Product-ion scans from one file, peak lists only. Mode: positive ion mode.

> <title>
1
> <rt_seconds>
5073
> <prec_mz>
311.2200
1) [123.1132:3]
2) [133.0951:1]
3) [137.0821:2]
4) [139.1716:4]
5) [151.1819:2]
6) [155.0414:1]
7) [167.1010:2]
8) [181.2130:2]
9) [183.0114:3]
10) [197.2427:4]
11) [211.2246:5]
12) [223.2001:2]
13) [224.8511:2]
14) [235.1342:2]
15) [239.1694:1]
16) [251.0531:5]
17) [253.1353:11]
18) [269.0958:2]
19) [275.2363:17]
20) [283.2011:7]
21) [293.2084:100]

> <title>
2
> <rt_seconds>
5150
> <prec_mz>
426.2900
1) [132.8973:2]
2) [139.1172:1]
3) [143.0947:2]
4) [183.2300:4]
5) [194.9619:11]
6) [253.1854:4]
7) [283.2587:5]
8) [283.9243:5]
9) [295.2221:10]
10) [307.3507:3]
11) [324.6514:3]
12) [327.3794:5]
13) [328.8109:2]
14) [330.3693:2]
15) [336.3162:11]
16) [341.1157:4]
17) [343.2623:2]
18) [360.9179:2]
19) [365.9978:9]
20) [367.2301:4]
21) [377.3846:6]
22) [379.1072:1]
23) [391.4264:1]
24) [395.6809:7]
25) [407.1490:2]
26) [408.2718:100]
27) [409.1902:16]
28) [411.5069:7]

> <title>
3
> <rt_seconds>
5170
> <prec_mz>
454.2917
1) [221.1930:1]
2) [313.3541:46]
3) [393.2127:6]
4) [436.3032:100]
5) [437.1756:1]

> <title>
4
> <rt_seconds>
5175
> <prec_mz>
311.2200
1) [98.9041:5]
2) [112.9673:2]
3) [162.9156:2]
4) [165.0741:2]
5) [174.9512:1]
6) [181.0271:3]
7) [183.1975:2]
8) [195.2169:6]
9) [198.8768:3]
10) [209.0733:2]
11) [211.0132:3]
12) [215.2734:1]
13) [219.2307:1]
14) [230.1226:3]
15) [235.1352:1]
16) [239.2152:3]
17) [241.2920:2]
18) [249.3040:1]
19) [251.1783:8]
20) [253.1874:14]
21) [265.2311:5]
22) [267.1777:5]
23) [275.1815:23]
24) [280.0571:3]
25) [283.2818:5]
26) [293.2075:100]

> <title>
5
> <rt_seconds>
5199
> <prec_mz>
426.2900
1) [128.0213:10]
2) [132.9330:12]
3) [141.0445:7]
4) [149.0633:12]
5) [153.0205:9]
6) [154.9909:12]
7) [164.1237:10]
8) [173.0473:30]
9) [176.9736:20]
10) [208.2437:9]
11) [220.1041:17]
12) [252.1762:4]
13) [274.8836:4]
14) [281.2397:11]
15) [308.3858:7]
16) [335.3929:22]
17) [340.3557:15]
18) [353.1080:17]
19) [357.2629:45]
20) [363.4099:9]
21) [368.4166:10]
22) [377.2657:14]
23) [379.2964:6]
24) [404.4019:5]
25) [407.4947:24]
26) [408.2737:100]
27) [409.2130:25]
28) [411.4035:12]

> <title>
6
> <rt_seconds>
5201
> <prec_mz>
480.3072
1) [339.3102:100]
2) [462.2466:5]

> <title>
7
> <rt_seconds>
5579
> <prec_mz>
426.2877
1) [135.0156:13]
2) [145.0077:5]
3) [155.0369:8]
4) [157.0004:5]
5) [175.0201:6]
6) [187.9808:15]
7) [201.0642:3]
8) [212.9921:9]
9) [223.2368:6]
10) [236.2224:6]
11) [256.1645:4]
12) [281.2046:16]
13) [324.1595:4]
14) [339.4022:20]
15) [350.0939:7]
16) [355.0081:10]
17) [357.1311:5]
18) [359.2345:10]
19) [366.6647:4]
20) [372.3191:4]
21) [377.3917:13]
22) [381.4583:10]
23) [382.4032:4]
24) [389.4776:10]
25) [408.2701:100]
26) [409.4433:18]
27) [410.0850:4]
28) [422.8734:6]

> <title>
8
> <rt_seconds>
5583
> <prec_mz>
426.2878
1) [132.8862:10]
2) [147.1187:8]
3) [189.1044:6]
4) [224.9972:9]
5) [227.1956:6]
6) [237.2408:9]
7) [249.2358:6]
8) [263.3169:6]
9) [270.2923:8]
10) [271.2466:5]
11) [278.1300:13]
12) [310.3796:13]
13) [326.2235:10]
14) [335.3583:9]
15) [337.4111:12]
16) [352.1547:10]
17) [355.4336:9]
18) [357.0801:13]
19) [364.4067:13]
20) [366.2472:15]
21) [377.0785:8]
22) [380.3220:7]
23) [381.1801:12]
24) [391.1862:22]
25) [395.4797:38]
26) [407.4068:24]
27) [408.2703:100]
28) [410.3100:7]

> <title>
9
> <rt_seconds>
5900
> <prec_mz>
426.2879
1) [123.0910:15]
2) [135.1732:9]
3) [148.8963:9]
4) [151.1993:16]
5) [168.8537:6]
6) [175.0432:18]
7) [188.8183:10]
8) [214.2570:16]
9) [228.9133:12]
10) [252.0239:8]
11) [256.2078:7]
12) [264.0610:7]
13) [281.2595:11]
14) [291.8855:9]
15) [336.0268:16]
16) [339.2582:30]
17) [341.0630:9]
18) [348.6517:9]
19) [357.2365:10]
20) [363.2831:9]
21) [366.3009:21]
22) [371.3940:11]
23) [373.1863:14]
24) [380.7967:11]
25) [391.2560:8]
26) [408.2874:100]
27) [409.1808:11]
28) [409.8531:11]

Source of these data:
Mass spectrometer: LTQ-FT
